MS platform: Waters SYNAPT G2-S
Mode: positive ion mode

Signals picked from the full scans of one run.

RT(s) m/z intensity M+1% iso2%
199 385.205 4.6e2 - -
200 187.122 2.4e3 20 -
200 411.196 1.1e3 - -
200 177.054 9.9e2 - -
200 187.108 5.2e2 - -
200 350.122 5.1e2 - -
200 173.133 4.9e2 - -
200 218.091 4.8e2 - -
200 341.181 4.6e2 - -
201 207.112 1.9e3 - -
201 174.091 1.2e3 - -
201 550.626 9.9e2 - -
201 305.302 9.4e2 - -
201 233.156 8.1e2 - -
201 224.128 6.9e2 - -
201 191.082 5.7e2 - -
201 148.075 5.5e2 - -
201 194.117 5.4e2 - -
201 160.075 4.9e2 - -
201 307.042 4.9e2 - -
201 329.155 4.8e2 - -
201 355.069 4.8e2 - -
202 310.164 2.4e3 26 -
202 274.107 1.5e3 - -
202 206.044 1.2e3 - -
202 158.096 9.2e2 - -
202 257.095 8.8e2 - -
202 121.065 8.7e2 - -
202 256.153 7.4e2 - -
202 425.157 7.1e2 - -
202 208.097 7.1e2 - -
202 124.039 6.8e2 - -
202 163.123 6.8e2 - -
202 121.101 6.1e2 - -
202 306.129 6.0e2 - -
202 165.054 5.5e2 - -
202 267.132 4.8e2 - -
202 191.106 4.6e2 - -
202 184.028 4.5e2 - -
203 435.126 2.1e3 23 -
203 149.059 2.0e3 14 -
203 191.117 1.9e3 23 -
203 134.096 1.9e3 - -
203 175.148 1.3e3 - -
203 246.169 1.3e3 - -
203 181.097 1.2e3 - -
203 285.121 1.2e3 26 -
203 146.096 1.0e3 - -
203 133.101 9.2e2 - -
203 233.127 8.4e2 - -
203 193.133 7.4e2 - -
203 409.181 7.1e2 - -
203 241.086 6.5e2 - -
203 182.190 6.5e2 - -
203 176.106 6.3e2 - -
203 176.164 5.7e2 - -
203 269.095 5.5e2 - -
203 201.125 5.4e2 - -
203 199.108 5.1e2 - -
203 265.113 4.7e2 - -
203 282.131 4.7e2 - -
203 457.110 4.5e2 - -
204 192.101 2.1e3 - -
204 261.122 1.1e3 - -
204 324.153 9.5e2 35 -
204 209.128 9.5e2 - -
204 212.103 9.3e2 - -
204 238.105 8.4e2 - -
204 162.091 8.0e2 - -
204 153.040 7.6e2 - -
204 473.082 7.3e2 - -
204 225.159 6.8e2 - -
204 238.143 6.8e2 - -
204 343.148 6.7e2 - -
204 307.124 5.7e2 - -
204 287.196 5.1e2 - -
204 135.091 4.8e2 - -
204 135.030 4.4e2 - -
205 182.067 2.0e3 - -
205 229.154 1.5e3 - -
205 266.138 1.4e3 - -
205 240.268 1.4e3 - -
205 379.135 1.3e3 - -
205 290.149 1.3e3 22 -
205 195.112 1.2e3 - -
205 515.535 1.0e3 - -
205 240.121 9.2e2 - -
205 166.072 8.4e2 - -
205 224.089 8.4e2 - -
205 329.152 8.3e2 - -
205 225.123 7.1e2 - -
205 173.080 7.0e2 - -
205 269.080 6.8e2 - -
205 297.166 6.7e2 - -
205 268.166 6.7e2 - -
205 291.131 6.3e2 - -
205 416.262 6.0e2 - -
205 322.104 6.0e2 - -
205 302.196 5.9e2 - -
205 122.060 5.7e2 - -
205 220.096 5.4e2 - -
205 246.133 5.2e2 - -
205 315.136 5.2e2 - -
205 424.194 5.2e2 - -
205 205.097 5.1e2 - -
205 205.132 4.9e2 - -
205 202.107 4.8e2 - -
205 292.129 4.8e2 - -
205 131.085 4.4e2 - -
206 433.111 1.6e3 25 -
206 154.086 1.5e3 18 -
206 247.074 1.4e3 - -
206 368.170 1.3e3 - -
206 285.144 1.3e3 - -
206 363.160 1.1e3 - -
206 210.111 1.1e3 - -
206 154.122 9.8e2 - -
206 200.127 9.6e2 - -
206 167.081 9.3e2 - -
206 267.119 8.7e2 - -
206 196.096 8.5e2 - -
206 283.124 8.4e2 - -
206 282.179 8.1e2 - -
206 128.049 7.4e2 - -
206 297.087 7.3e2 - -
206 427.170 7.1e2 - -
206 265.152 7.0e2 - -
206 252.084 6.5e2 - -
206 687.206 6.1e2 - -
206 311.144 5.9e2 - -
206 184.042 5.9e2 - -
206 194.080 5.7e2 - -
206 330.226 5.5e2 - -
206 388.392 5.4e2 - -
206 197.128 4.9e2 - -
206 107.085 4.9e2 - -
206 226.107 4.7e2 - -
206 471.067 4.6e2 - -
206 244.153 4.4e2 - -
207 194.103 2.1e3 - -
207 152.056 2.1e3 - -
207 182.117 9.1e2 - -
207 445.110 8.9e2 - -
207 835.240 7.7e2 - -
207 328.211 7.5e2 - -
207 615.401 7.1e2 60 -
207 130.049 6.5e2 - -
207 302.149 6.4e2 - -
207 223.143 6.0e2 - -
207 322.937 5.8e2 - -
207 165.127 5.5e2 - -
207 178.086 5.0e2 - -
207 184.096 4.8e2 - -
207 168.102 4.5e2 - -
208 158.026 2.0e3 - -
208 503.115 1.6e3 29 -
208 334.337 1.4e3 - -
208 268.299 1.1e3 - -
208 193.097 9.7e2 - -
208 296.196 7.8e2 - -
208 275.090 7.6e2 - -
208 331.131 7.4e2 - -
208 487.505 7.1e2 - -
208 198.112 6.9e2 - -
208 152.107 6.3e2 - -
208 211.143 6.0e2 - -
208 212.090 5.4e2 - -
208 220.061 4.9e2 - -
208 303.136 4.6e2 - -
209 310.212 1.3e3 - -
209 255.064 1.1e3 - -
209 268.162 8.1e2 - -
209 164.071 4.5e2 - -
210 834.241 1.4e3 - -
210 284.330 1.4e3 - -
210 136.075 9.1e2 - -
210 335.108 9.0e2 - -
210 137.071 8.4e2 - -
210 326.146 5.3e2 - -
210 313.116 5.0e2 - -
210 283.165 4.9e2 - -
210 241.118 4.4e2 - -
212 419.132 1.1e3 - -
212 269.148 8.7e2 - -
212 154.072 8.1e2 - -
212 306.964 7.5e2 - -
212 309.109 6.8e2 - -
212 339.121 5.0e2 - -
213 457.087 2.1e3 22 -
213 107.049 1.2e3 - -
213 308.103 1.1e3 - -
213 266.149 1.0e3 - -
213 189.053 6.5e2 - -
213 305.159 6.5e2 - -
213 296.159 6.4e2 - -
213 423.139 5.0e2 - -
214 123.044 1.3e3 - -
214 441.114 8.6e2 41 -
214 133.065 7.4e2 - -
214 191.142 6.6e2 - -
214 267.099 6.5e2 - -
214 238.068 6.1e2 - -
214 147.092 5.1e2 - -
214 449.104 5.1e2 - -
214 304.164 4.9e2 - -
214 153.054 4.8e2 - -
214 209.153 4.7e2 - -
215 519.111 1.5e3 35 -
215 237.148 1.3e3 - -
215 268.116 9.3e2 - -
215 216.122 9.3e2 - -
215 273.075 8.3e2 - -
215 190.050 7.9e2 - -
215 234.133 6.4e2 - -
215 282.144 5.6e2 - -
216 147.044 1.3e3 - -
216 555.307 7.9e2 40 -
216 181.104 6.7e2 - -
216 151.076 4.8e2 - -
217 147.117 5.4e2 - -
218 199.063 6.8e2 - -
219 165.065 1.5e3 - -
219 459.474 9.0e2 - -
219 283.107 6.7e2 - -
220 112.112 7.7e2 - -
220 273.048 5.4e2 - -
221 285.123 1.1e3 - -
221 266.146 8.8e2 - -
221 213.086 8.7e2 - -
221 158.402 6.4e2 - -
221 197.117 6.1e2 - -
221 324.227 5.1e2 - -
221 189.125 4.6e2 - -
221 158.466 4.4e2 - -
222 138.102 6.5e2 - -
222 223.132 5.7e2 - -
222 160.096 5.4e2 - -
222 256.083 5.3e2 - -
223 140.107 1.2e3 12 -
223 267.058 1.2e3 - -
223 151.039 7.3e2 - -
223 162.055 5.4e2 - -
224 256.103 2.0e3 24 -
224 245.089 4.8e2 - -
225 198.072 6.5e2 - -
225 138.103 5.7e2 - -
225 155.045 4.9e2 - -
226 209.055 1.9e3 14 -
226 191.045 9.1e2 - -
226 217.096 8.1e2 - -
226 553.291 7.9e2 31 -
226 154.061 7.6e2 - -
226 179.045 6.8e2 - -
226 111.063 6.6e2 - -
226 114.091 5.7e2 - -
226 159.149 5.6e2 - -
226 610.186 5.3e2 - -
228 144.080 2.1e3 11 -
228 832.241 8.5e2 - -
228 135.080 7.4e2 - -
228 343.044 4.7e2 - -
229 179.118 2.1e3 18 -
229 191.121 4.5e2 - -
230 181.086 1.5e3 - -
233 157.076 1.3e3 - -
233 245.092 9.3e2 - -
233 175.086 7.8e2 - -
233 167.070 6.3e2 - -
233 103.054 5.3e2 - -
234 203.081 1.1e3 - -
234 119.086 7.0e2 - -
235 221.092 7.6e2 - -
236 188.034 1.6e3 14 -
236 132.044 7.0e2 - -
236 158.060 6.7e2 - -
236 144.379 5.8e2 - -
237 263.102 9.6e2 - -
237 323.194 6.6e2 23 -
238 160.039 1.6e3 - -
238 178.050 1.3e3 - -
238 201.065 9.7e2 - -
238 463.993 6.3e2 22 -
239 140.068 8.0e2 - -
239 242.070 7.9e2 - -
239 346.221 5.4e2 - -
239 177.054 5.2e2 - -
239 144.275 4.4e2 - -
240 188.070 1.7e3 20 -
240 130.065 1.1e3 12 -
240 146.060 1.0e3 - -
240 144.390 4.7e2 - -
241 102.055 1.5e3 - -
241 309.177 1.3e3 23 -
241 299.054 1.0e3 31 -
241 144.370 7.5e2 - -
241 267.136 7.2e2 - -
241 244.079 6.5e2 - -
241 283.162 6.3e2 - -
241 462.110 6.1e2 - -
241 832.238 5.2e2 - -
241 144.292 4.8e2 - -
242 503.118 1.1e3 - -
244 156.042 9.2e2 - -
244 144.333 7.8e2 - -
244 505.097 6.7e2 - -
244 144.411 5.1e2 - -
244 144.425 4.5e2 - -
244 276.093 4.5e2 - -
245 461.106 2.4e3 - -
245 275.091 1.2e3 - -
245 382.149 8.1e2 29 -
245 134.060 7.1e2 - -
245 227.070 5.1e2 - -
245 144.348 5.1e2 - -
246 452.153 6.3e2 38 -
246 144.401 6.2e2 - -
246 154.086 5.9e2 - -
246 144.420 5.1e2 - -
247 144.359 6.4e2 - -
247 128.070 6.1e2 - -
247 199.075 5.7e2 - -
248 261.180 1.4e3 - -
248 144.066 5.9e2 - -
248 144.394 5.8e2 - -
248 144.353 5.0e2 - -
248 162.022 4.8e2 - -
248 178.086 4.7e2 - -
249 433.102 8.8e2 - -
249 451.122 6.8e2 - -
249 171.078 6.1e2 - -
249 144.386 5.6e2 - -
249 144.165 5.3e2 - -
249 144.330 4.7e2 - -
250 119.089 2.1e3 - -
250 256.048 7.5e2 - -
250 241.086 6.5e2 - -
250 144.341 4.6e2 - -
251 259.096 5.4e2 - -
252 238.093 1.0e3 - -
252 136.061 4.7e2 - -
252 136.076 4.4e2 - -
253 152.057 1.4e3 - -
253 130.086 5.4e2 - -
253 220.082 5.2e2 - -
253 414.006 4.9e2 - -
253 527.047 4.8e2 - -
254 279.133 1.9e3 21 -
254 380.132 8.1e2 - -
254 136.039 7.5e2 - -
254 254.149 5.5e2 - -
254 210.112 4.9e2 - -
255 132.138 6.3e2 - -
255 265.121 5.5e2 - -
255 207.137 5.0e2 - -
255 209.117 5.0e2 - -
256 165.054 9.1e2 - -
256 172.096 8.3e2 - -
256 132.065 7.0e2 - -
256 156.032 6.6e2 - -
257 271.059 1.4e3 22 -
257 165.055 1.3e3 - -
257 196.082 1.1e3 - -
257 222.054 6.2e2 - -
257 242.012 6.2e2 - -
257 285.102 5.8e2 - -
257 168.065 5.8e2 - -
257 123.044 5.4e2 - -
257 222.098 5.2e2 - -
257 286.140 5.0e2 - -
257 197.092 4.4e2 - -
258 171.076 2.3e3 14 -
258 112.075 2.2e3 - -
258 184.097 1.9e3 - -
258 150.057 1.7e3 - -
258 350.123 1.6e3 19 -
258 129.055 1.3e3 - -
258 217.118 1.2e3 - -
258 148.097 1.1e3 - -
258 133.032 1.1e3 - -
258 378.085 1.1e3 - -
258 254.069 1.0e3 - -
258 125.071 1.0e3 - -
258 174.091 8.6e2 - -
258 189.124 8.1e2 - -
258 175.108 8.0e2 - -
258 243.133 7.7e2 - -
258 149.096 7.2e2 - -
258 152.034 7.0e2 - -
258 202.052 6.7e2 - -
258 231.133 6.6e2 - -
258 152.070 6.4e2 - -
258 269.148 6.4e2 - -
258 437.101 6.2e2 - -
258 213.123 5.7e2 - -
258 275.072 5.6e2 - -
258 130.050 5.2e2 - -
258 156.102 5.2e2 - -
258 228.098 4.9e2 - -
258 122.060 4.8e2 - -
258 417.119 4.7e2 - -
